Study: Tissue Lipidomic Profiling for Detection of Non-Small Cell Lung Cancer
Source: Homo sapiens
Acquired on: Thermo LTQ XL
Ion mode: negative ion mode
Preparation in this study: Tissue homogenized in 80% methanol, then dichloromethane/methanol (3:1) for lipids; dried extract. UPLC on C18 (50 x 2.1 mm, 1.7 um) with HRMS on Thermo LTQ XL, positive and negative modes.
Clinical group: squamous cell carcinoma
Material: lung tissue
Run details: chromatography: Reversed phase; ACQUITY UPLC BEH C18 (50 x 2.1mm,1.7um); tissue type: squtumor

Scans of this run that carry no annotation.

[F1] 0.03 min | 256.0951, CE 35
53.8936 2
66.0084 100
74.0234 3
106.9217 3
108.8515 2
112.9841 5
166.9585 4
182.9546 5
210.9484 4
228.9588 4

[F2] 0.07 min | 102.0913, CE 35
57.0331 23
59.0124 11
61.9870 100
63.6848 6
66.3607 8
84.7483 8

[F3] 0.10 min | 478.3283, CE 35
111.8408 100
216.7523 95
251.8135 94
309.1571 92

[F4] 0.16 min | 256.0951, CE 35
65.0133 3
66.0084 100
112.9843 7
121.0960 3
166.9586 3
182.9536 5
210.9484 3
242.1087 3

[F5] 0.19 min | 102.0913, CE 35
57.0331 30
59.0124 8
61.9870 100

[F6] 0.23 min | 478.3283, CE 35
51.4570 19
52.2534 21
63.8754 21
66.4410 22
87.0081 23
88.4091 24
91.4848 100
92.3220 24
169.0570 25
211.4147 27

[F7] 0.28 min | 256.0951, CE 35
50.9550 2
52.9869 2
66.0084 100
68.9945 3
74.0234 4
100.9968 3
112.9842 4
161.8893 4
166.9583 4
182.9535 4
210.9490 4
228.9594 3

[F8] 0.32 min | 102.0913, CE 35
57.0331 28
57.0359 5
57.9920 8
59.0124 11
61.9869 100
82.9497 7
97.9082 8

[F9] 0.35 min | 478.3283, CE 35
74.9297 59
193.1795 70
440.9369 83
442.5269 100

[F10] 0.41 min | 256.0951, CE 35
66.0083 100
68.9940 26
74.0233 50
150.1699 35
166.9588 32
181.9377 32
182.9537 74

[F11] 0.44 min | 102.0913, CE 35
57.0332 84
58.9899 33
59.0124 33
59.0487 16
61.9870 100
74.9602 17
80.9029 16

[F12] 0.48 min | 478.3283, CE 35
68.9944 12
74.9604 13
76.9572 8
89.0230 10
90.9343 5
92.9266 34
94.9239 30
102.9556 12
112.9844 100
124.0064 74
133.1093 5
135.0294 7
146.9826 7
154.9728 21
157.0108 7
168.0279 27
170.9440 18
172.9424 8
180.0674 5
207.8227 5
225.9871 7
241.9599 9
245.0419 7
267.0743 9

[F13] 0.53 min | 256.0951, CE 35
59.0126 3
68.9944 47
74.0233 4
74.9606 4
76.9571 5
78.9533 4
78.9575 4
88.0389 5
89.0231 77
92.9267 10
93.0332 4
102.9556 19
104.0340 44
104.9527 17
105.0179 5
108.9007 8
109.0392 3
112.9844 100
113.9949 5
124.0064 24
126.0013 5
127.0503 11
128.0343 87
131.0818 20
145.0609 39
147.0994 3
160.0010 8
161.9967 3
163.0393 6
166.0169 7
169.9858 4
172.9401 3
173.1045 5
180.0656 37
181.0689 4
203.9898 3

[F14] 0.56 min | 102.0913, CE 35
57.0332 100
58.9900 39
59.0125 41
59.0488 13
61.9869 8
73.0282 14
73.9774 5
74.9604 14
84.1096 4
88.9057 4

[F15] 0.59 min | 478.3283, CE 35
65.9887 7
68.9166 8
68.9944 21
89.0231 46
92.9265 19
104.0343 9
112.9844 100
124.0063 73
146.9824 13
157.0114 15
168.0269 21
225.9861 11
357.0711 10
434.0130 9
434.6755 9

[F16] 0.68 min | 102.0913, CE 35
57.0332 100
58.9900 20
59.0125 36
73.0280 15
85.0281 7

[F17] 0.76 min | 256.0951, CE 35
60.0036 14
68.9944 31
74.0233 100
112.9840 39
131.0813 65
204.9451 18

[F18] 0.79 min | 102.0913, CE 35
57.0332 100
59.0123 41
61.9868 34
73.0280 20
92.9950 10

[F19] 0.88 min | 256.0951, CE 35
74.0231 100
104.9678 56
109.1344 45
112.9842 95
190.8841 60

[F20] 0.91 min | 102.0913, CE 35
57.0332 100
59.0124 53
61.9869 42

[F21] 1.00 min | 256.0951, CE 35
65.0130 55
66.0084 70
68.9943 70
112.9840 100
115.9211 65
224.0269 64

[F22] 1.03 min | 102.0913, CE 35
57.0332 100
59.0123 64
61.9870 40
73.0281 27
85.0279 13
94.8763 13
99.0151 13

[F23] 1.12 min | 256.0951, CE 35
65.0134 52
66.0082 82
70.9443 46
103.9142 55
112.9844 100
113.0728 55
223.7404 54

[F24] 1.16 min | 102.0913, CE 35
57.0332 100
57.9920 19
59.0122 59
61.9868 19
73.0280 32

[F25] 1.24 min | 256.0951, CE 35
59.9783 6
66.0083 100
74.0232 11
85.0000 8
101.0527 7
112.9843 16

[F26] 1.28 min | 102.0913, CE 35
57.0332 100
59.0123 47
73.0281 16
99.9244 20

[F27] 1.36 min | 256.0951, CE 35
50.0637 5
53.9447 7
66.0084 100
68.9944 10
74.0232 9
112.9840 20
122.1356 7

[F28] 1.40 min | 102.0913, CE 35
57.0332 100
59.0125 38
61.9869 22
73.0279 25

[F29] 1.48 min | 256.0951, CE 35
66.0082 100
68.9940 28
74.0233 30
112.9843 59

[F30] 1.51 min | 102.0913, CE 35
57.0332 100
57.9920 40
59.0123 74
61.9869 31
99.9250 21
